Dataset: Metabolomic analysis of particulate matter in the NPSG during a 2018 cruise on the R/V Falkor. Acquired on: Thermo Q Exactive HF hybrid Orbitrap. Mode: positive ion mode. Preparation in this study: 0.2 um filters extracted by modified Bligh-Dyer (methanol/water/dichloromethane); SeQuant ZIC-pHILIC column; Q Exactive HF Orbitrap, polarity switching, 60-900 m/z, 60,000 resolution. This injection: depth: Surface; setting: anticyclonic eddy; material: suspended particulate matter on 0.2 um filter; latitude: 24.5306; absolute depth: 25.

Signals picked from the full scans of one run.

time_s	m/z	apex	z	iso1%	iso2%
558	117.055	5.3e5	-	-	-
558	130.098	3.9e5	-	-	-
558	73.077	3.2e5	-	-	-
559	179.074	5.7e6	1	7	5
561	194.010	2.8e6	1	13	83
561	198.004	5.8e5	1	8	-
561	200.008	2.5e5	-	-	-
562	60.065	9.2e5	-	-	-
562	60.058	2.8e5	-	-	-
563	156.978	3.2e5	-	-	-
564	152.983	1.8e6	1	11	76
564	170.994	8.0e5	1	13	85
564	166.957	3.1e5	-	-	-
564	164.960	2.8e5	1	15	-
566	245.113	3.6e6	1	12	-
568	198.011	6.4e5	-	-	-
569	176.092	1.3e6	1	8	-
569	287.932	3.3e5	1	31	-
569	347.145	3.1e5	1	16	-
569	115.958	3.0e5	-	-	-
570	269.105	8.1e5	1	13	4
570	156.984	7.2e5	1	6	34
570	289.930	5.5e5	1	26	60
572	182.033	4.6e6	1	10	45
572	159.017	8.2e5	1	11	45
573	141.007	2.7e6	1	4	44
573	132.077	1.1e6	1	5	-
573	142.007	3.1e5	-	-	-
574	198.997	4.3e5	1	23	58
575	193.053	5.0e6	1	8	4
575	93.074	9.4e5	-	-	-
575	90.056	5.1e5	-	-	-
575	190.108	2.9e5	-	-	-
575	240.023	2.7e5	-	-	-
575	258.110	2.0e6	1	7	2
575	157.074	1.1e6	-	-	-
575	111.069	4.2e5	-	-	-
575	309.041	4.1e5	-	-	-
575	156.077	2.6e5	-	-	-
576	84.012	3.0e5	-	-	-
576	83.015	2.4e5	-	-	-
577	183.029	6.3e5	-	-	-
577	225.021	4.8e5	-	-	-
577	199.042	3.5e5	-	-	-
578	123.041	2.6e7	1	4	-
578	164.067	1.2e7	1	3	14
578	124.041	3.2e6	-	-	-
578	181.031	2.4e6	-	-	-
578	165.067	1.2e6	-	-	-
578	367.094	1.1e6	1	8	-
578	239.022	4.6e5	-	-	-
578	313.001	3.7e5	1	31	29
578	206.103	3.6e5	-	-	-
581	126.022	5.0e5	-	-	-
581	140.004	2.7e5	-	-	-
582	125.038	3.8e6	-	-	-
585	209.048	3.7e6	1	8	-
585	303.119	7.0e5	1	13	-
586	87.092	2.2e6	-	-	-
586	118.087	1.5e6	-	-	-
586	179.074	1.4e6	-	-	-
586	101.071	1.0e6	-	-	-
586	111.092	5.1e5	-	-	-
586	252.144	4.8e5	-	-	-
586	104.107	4.3e5	-	-	-
586	126.103	3.9e5	-	-	-
586	132.102	3.8e5	-	-	-
586	103.087	3.6e5	-	-	-
586	98.072	3.6e5	-	-	-
586	137.096	3.5e5	-	-	-
586	97.077	3.5e5	-	-	-
586	129.103	3.2e5	-	-	-
586	156.984	3.1e5	-	-	-
586	75.056	2.8e5	-	-	-
586	130.086	2.6e5	-	-	-
586	89.072	2.5e5	-	-	-
586	127.087	2.4e5	-	-	-
588	94.546	2.7e5	-	-	-
589	92.037	7.1e5	-	-	-
589	275.071	3.6e5	-	-	-
591	147.076	9.7e6	1	6	1
591	130.050	5.7e6	1	5	-
591	113.060	2.4e5	-	-	-
592	286.113	1.8e6	1	11	-
592	84.045	1.4e6	1	6	-
592	332.083	3.3e5	1	19	16
595	171.113	4.3e5	-	-	-
595	99.045	3.0e5	-	-	-
595	291.069	2.6e5	-	-	-
595	183.102	3.8e5	1	12	-
595	109.102	3.5e5	-	-	-
595	168.066	2.7e5	-	-	-
595	153.091	2.6e5	-	-	-
595	334.186	2.5e5	-	-	-
596	282.119	3.4e5	-	-	-
596	204.123	2.6e5	-	-	-
601	333.129	3.7e6	1	14	2
604	372.191	9.3e5	-	-	-
604	377.146	3.0e5	-	-	-
604	365.106	2.5e5	-	-	-
